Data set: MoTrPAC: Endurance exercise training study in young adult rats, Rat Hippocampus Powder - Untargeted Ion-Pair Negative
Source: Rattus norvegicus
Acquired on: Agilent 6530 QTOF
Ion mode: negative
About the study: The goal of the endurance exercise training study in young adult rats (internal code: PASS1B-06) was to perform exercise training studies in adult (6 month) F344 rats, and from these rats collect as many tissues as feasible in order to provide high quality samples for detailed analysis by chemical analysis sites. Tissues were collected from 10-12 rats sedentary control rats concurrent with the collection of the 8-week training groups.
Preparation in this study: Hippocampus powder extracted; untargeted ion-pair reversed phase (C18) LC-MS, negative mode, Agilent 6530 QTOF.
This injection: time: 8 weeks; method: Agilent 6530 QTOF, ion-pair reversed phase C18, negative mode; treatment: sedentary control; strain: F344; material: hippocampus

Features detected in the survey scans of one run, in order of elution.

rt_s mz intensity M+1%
943 932.528 1.1e3 -
944 923.525 1.7e3 44
944 409.271 1.1e3 -
945 627.432 2.0e3 -
945 965.541 1.4e3 54
945 798.274 1.1e3 -
946 480.310 3.8e3 -
946 540.367 2.7e3 38
946 974.385 1.3e3 -
946 713.297 1.2e3 -
946 868.498 1.0e3 -
946 771.445 1.0e3 -
947 670.330 3.7e3 -
947 952.402 2.9e3 68
947 1010.240 2.2e3 -
947 805.441 2.0e3 58
947 415.308 1.4e3 -
947 667.358 1.4e3 -
947 883.250 1.1e3 -
948 755.309 3.5e3 -
948 1124.206 1.0e3 -
948 912.490 9.9e2 72
949 925.262 2.3e3 48
949 465.320 1.9e3 -
949 651.079 1.2e3 -
950 525.294 1.8e3 -
951 569.358 3.9e3 44
951 329.249 3.0e3 -
951 414.226 1.3e3 -
951 866.303 1.0e3 -
952 1032.368 2.6e3 44
952 566.382 2.6e3 42
952 611.371 2.5e3 -
952 596.356 2.4e3 54
952 896.492 1.6e3 -
952 698.423 1.4e3 -
952 877.501 1.3e3 72
952 654.334 1.0e3 -
952 804.223 1.0e3 -
953 715.416 2.6e3 -
953 305.249 2.3e3 -
953 316.921 2.1e3 -
953 610.373 1.8e3 -
953 701.399 1.6e3 52
953 904.553 1.3e3 -
954 1038.019 2.0e3 -
954 908.533 1.5e3 53
954 712.440 1.5e3 73
954 396.146 1.3e3 -
955 868.561 1.0e3 -
956 905.198 4.5e3 22
956 732.619 1.4e3 -
956 716.417 1.4e3 -
956 495.301 1.4e3 -
956 898.507 1.3e3 -
956 390.310 1.3e3 -
956 744.286 1.1e3 -
956 666.396 1.0e3 -
957 562.312 3.7e3 37
957 990.177 3.1e3 46
957 1075.151 3.0e3 39
957 1160.130 2.8e3 26
957 552.351 2.6e3 -
957 574.333 1.8e3 33
957 1012.182 1.3e3 -
958 562.356 2.1e3 42
958 415.307 1.6e3 -
958 644.319 1.3e3 -
958 647.293 1.2e3 -
958 828.499 1.1e3 -
958 496.313 1.0e3 -
959 1003.673 3.2e3 63
959 1088.651 2.4e3 80
959 283.265 2.0e3 -
959 835.546 1.3e3 -
959 905.511 1.1e3 64
960 1096.221 3.0e3 -
960 749.360 2.0e3 42
960 837.312 1.9e3 -
960 1173.627 1.4e3 75
960 746.385 1.4e3 -
960 1051.517 1.2e3 -
960 834.532 1.0e3 -
961 789.445 1.4e3 61
961 1105.739 1.2e3 -
961 948.551 1.2e3 -
961 922.287 1.2e3 -
962 504.217 3.6e3 -
962 863.575 3.4e3 65
962 752.332 2.3e3 39
962 508.339 1.9e3 -
962 945.576 1.6e3 58
963 860.599 3.0e3 78
963 506.326 2.7e3 28
963 811.678 2.1e3 -
963 586.220 1.6e3 -
963 437.144 1.5e3 -
963 586.529 1.5e3 -
963 1097.220 1.4e3 -
963 1195.697 1.1e3 -
963 558.332 1.0e3 -
964 618.433 3.5e3 44
964 501.243 3.1e3 29
964 568.358 1.6e3 -
964 589.195 1.4e3 -
964 700.434 1.3e3 55
964 697.460 1.2e3 -
964 942.599 1.1e3 49
964 510.165 1.1e3 -
965 425.188 4.7e3 17
965 507.191 2.1e3 -
965 923.865 1.4e3 56
965 505.221 1.4e3 -
966 866.300 1.4e3 52
966 690.400 1.3e3 -
966 781.323 1.3e3 36
966 545.283 1.1e3 -
967 696.345 2.7e3 -
968 984.996 1.4e3 -
968 951.279 1.4e3 47
968 1036.255 1.3e3 53
968 494.328 1.1e3 -
968 141.017 1.1e3 -
969 641.473 1.4e3 -
969 644.448 1.3e3 -
969 1039.229 1.2e3 -
969 498.247 1.2e3 -
970 416.243 4.4e3 35
970 413.267 3.5e3 20
970 854.627 1.3e3 -
970 669.459 1.2e3 -
970 642.477 1.1e3 -
971 635.503 4.2e3 46
971 667.489 3.2e3 43
971 670.463 2.7e3 46
971 530.233 2.6e3 42
971 533.207 2.0e3 33
971 527.258 2.0e3 -
971 611.544 1.8e3 -
971 463.160 1.6e3 -
971 732.453 1.4e3 -
971 949.879 1.2e3 -
971 615.210 1.1e3 -
971 536.182 1.1e3 -
971 889.724 1.1e3 -
971 618.186 1.1e3 -
971 889.582 1.0e3 66
972 451.204 3.3e3 -
972 752.464 1.2e3 -
972 612.237 1.2e3 -
972 886.594 1.1e3 -
972 63.993 1.1e3 -
972 426.235 1.0e3 -
973 486.877 3.6e3 -
973 907.530 2.8e3 -
974 231.943 2.2e3 -
974 904.552 1.6e3 -
974 992.510 1.0e3 -
975 481.122 1.1e3 -
975 484.276 1.0e3 -
976 804.223 3.8e3 23
976 889.202 2.7e3 29
976 974.179 2.6e3 21
976 546.318 2.1e3 -
976 576.376 9.9e2 -
977 719.247 3.4e3 37
977 1144.133 2.1e3 40
977 1059.158 2.0e3 33
977 435.288 1.6e3 -
977 495.302 1.3e3 -
977 746.614 1.2e3 -
977 899.513 1.0e3 -
978 418.300 1.6e3 -
980 569.358 2.1e3 -
980 1038.019 2.0e3 -
980 269.249 1.1e3 -
981 444.316 3.0e3 -
981 869.570 1.7e3 -
981 629.451 1.4e3 -
981 477.953 1.0e3 -
982 490.332 2.4e3 -
982 1124.208 1.1e3 -
983 492.320 1.5e3 -
983 491.327 1.3e3 -
983 886.555 1.2e3 -
983 828.789 1.1e3 -
984 1049.012 1.6e3 73
984 890.528 1.2e3 -
984 445.318 1.0e3 -
985 810.493 1.8e3 -
985 931.529 1.6e3 -
985 1060.501 1.6e3 -
985 826.488 1.4e3 -
985 443.249 1.1e3 -
988 868.064 1.8e3 -
988 913.581 1.8e3 62
988 467.287 1.4e3 -
988 307.266 1.3e3 -
989 861.506 1.7e3 -
990 269.250 2.5e3 -
990 889.521 1.9e3 -
990 377.189 1.2e3 -
990 472.264 1.1e3 -
990 962.539 1.1e3 -
991 934.536 1.2e3 -
992 1083.024 4.2e3 137
992 1094.014 2.4e3 103
992 1157.990 2.0e3 108
992 748.485 1.3e3 -
993 1136.501 1.5e3 99
993 882.515 1.2e3 -
993 706.547 1.1e3 -
994 1115.502 3.1e3 138
994 929.113 1.0e3 -
996 1077.142 1.0e3 -
997 823.610 3.2e3 -
997 870.557 1.1e3 -
998 879.516 1.2e3 -
998 459.328 9.9e2 -
999 835.516 1.4e3 -
999 572.313 1.1e3 -
1001 852.506 1.6e3 -
1001 878.561 1.5e3 -
1001 915.529 1.3e3 60
1001 826.493 1.1e3 -
1002 1133.447 1.0e3 -
1003 904.556 1.4e3 59
1003 1167.699 1.0e3 -
1004 417.323 3.1e3 34
1004 544.281 3.0e3 31
1004 762.585 1.8e3 -
1004 729.593 1.7e3 -
1004 908.537 1.4e3 -
1004 652.409 1.3e3 -
1004 651.404 1.3e3 -
1004 992.520 1.1e3 -
1005 880.515 1.8e3 -
1006 935.555 1.3e3 49
1006 766.558 1.3e3 -
1006 848.522 1.1e3 -
1007 794.543 4.5e3 -
1007 891.538 1.9e3 57
1007 847.520 1.2e3 -
1007 899.535 1.1e3 -
1008 559.956 1.3e3 -
1008 847.573 1.3e3 -
1008 836.519 1.2e3 -
1008 1132.494 9.9e2 -
1009 458.331 2.5e3 39
1010 670.634 1.5e3 -
1010 934.527 1.3e3 -
1010 763.544 1.2e3 -
1011 878.554 1.4e3 -
1012 1083.023 2.4e3 106
1012 933.545 1.5e3 -
1012 1136.504 1.3e3 58
1012 491.323 1.2e3 -
1012 1073.519 1.2e3 -
1012 963.545 1.0e3 -
1013 742.652 1.8e3 -
1013 759.569 1.3e3 -
1013 879.530 1.3e3 -
1013 141.017 1.0e3 -
1014 880.526 1.7e3 -
1014 1076.499 1.2e3 -
1014 917.546 1.1e3 -
1015 1039.018 1.5e3 -
1015 1060.499 1.3e3 76
1015 743.645 1.1e3 -
1015 834.506 1.0e3 -
1016 1018.011 3.8e3 122
1016 903.466 2.3e3 100
1016 613.384 1.6e3 -
1016 1054.230 1.5e3 -
1016 1094.518 1.4e3 -
1016 852.498 1.2e3 -
1016 340.208 1.0e3 -
1017 835.539 1.5e3 -
1017 484.277 1.4e3 51
1017 477.951 1.0e3 -
1017 749.547 9.9e2 -
1018 963.491 1.6e3 -
1018 830.522 1.3e3 -
1018 1049.471 1.1e3 -
1019 836.528 1.5e3 -
1020 510.255 2.8e3 -
1020 359.296 2.5e3 -
1020 817.576 1.5e3 -
1020 1040.032 1.1e3 -
1021 529.275 4.7e3 35
1021 535.223 4.3e3 30
1021 649.527 3.7e3 -
1021 652.504 2.9e3 50
1021 617.226 2.8e3 -
1021 756.499 2.8e3 43
1021 465.176 2.5e3 -
1021 611.278 2.2e3 -
1021 614.252 2.1e3 -
1021 734.509 2.1e3 -
1021 639.402 2.0e3 -
1021 873.775 1.8e3 61
1021 620.202 1.8e3 -
1021 753.524 1.7e3 -
1021 706.560 1.5e3 -
1021 693.281 1.3e3 -
1021 696.254 1.2e3 -
1021 841.482 1.0e3 -
1022 895.772 3.9e3 64
1022 613.560 3.6e3 48
1022 431.227 2.2e3 -
1022 759.475 1.7e3 48
1022 507.279 1.7e3 45
1022 538.198 1.7e3 -
1022 1014.813 1.4e3 66
1022 734.618 1.2e3 -
1022 861.629 1.1e3 -
1022 977.773 1.0e3 97
1022 1016.824 1.0e3 -
1023 1011.858 4.4e3 63
1023 425.276 3.8e3 44
1023 650.529 3.0e3 50
1023 428.252 2.9e3 39
1023 636.424 1.4e3 -
1023 539.504 1.3e3 -
1023 780.564 1.2e3 -
1024 533.252 1.6e3 -
1025 1029.875 4.5e3 79
1025 937.479 2.3e3 63
1025 957.476 2.1e3 112
1025 1070.101 1.6e3 -
1025 847.558 1.4e3 -
1025 932.581 1.1e3 -
1025 856.557 1.1e3 -
1026 958.966 2.6e3 83
1026 947.970 2.4e3 109
1026 835.528 1.8e3 -
1026 513.229 1.5e3 -
1027 842.581 1.5e3 -
1027 394.257 1.5e3 -
1027 494.328 1.4e3 -
1027 572.313 1.4e3 -
1027 763.567 1.2e3 -
1028 564.345 3.0e3 32
1028 615.536 1.9e3 41
1028 958.482 1.1e3 -
1028 854.553 1.0e3 -
1029 819.598 3.4e3 -
1029 391.283 2.1e3 -
1029 937.979 1.9e3 -
1029 977.912 1.2e3 97
1030 1137.512 3.5e3 92
1030 1105.038 3.4e3 102
1030 1115.021 1.9e3 94
1030 1180.000 1.6e3 64
1030 377.190 1.2e3 -
1031 713.617 1.2e3 -
1031 383.317 1.1e3 -
1032 745.613 1.2e3 -
1032 882.520 1.1e3 -
1032 1158.513 1.0e3 -
1033 446.332 4.4e3 46
1033 1180.501 1.7e3 46
1033 1118.520 1.7e3 -
1033 141.017 1.0e3 -
1034 409.311 3.4e3 39
1034 960.614 1.2e3 -
1035 762.583 2.5e3 -
1035 878.557 1.4e3 -
1035 557.323 1.3e3 -
1035 838.547 1.1e3 -
1037 736.529 1.7e3 -
1037 991.521 1.2e3 -
1037 928.538 1.2e3 -
1037 854.574 1.2e3 -
1037 808.479 1.0e3 -
1038 472.347 4.5e3 31
1038 1098.040 1.0e3 -
1038 839.570 1.0e3 -
1038 1013.504 1.0e3 -
1039 863.491 4.1e3 60
1039 819.632 2.5e3 -
1039 820.630 2.4e3 -
1039 847.572 1.7e3 -
1040 814.542 1.6e3 -
1041 1087.026 1.5e3 68
1041 940.601 1.5e3 -
1041 814.526 1.3e3 -
1041 1097.539 1.3e3 -
1041 834.649 1.2e3 -
1041 962.557 9.9e2 -
1042 780.566 2.0e3 -
1043 763.538 1.9e3 -
1043 1077.535 1.7e3 -
1043 428.324 1.2e3 -
1044 763.590 1.1e3 -
1044 879.654 1.0e3 -
1046 725.625 1.7e3 -
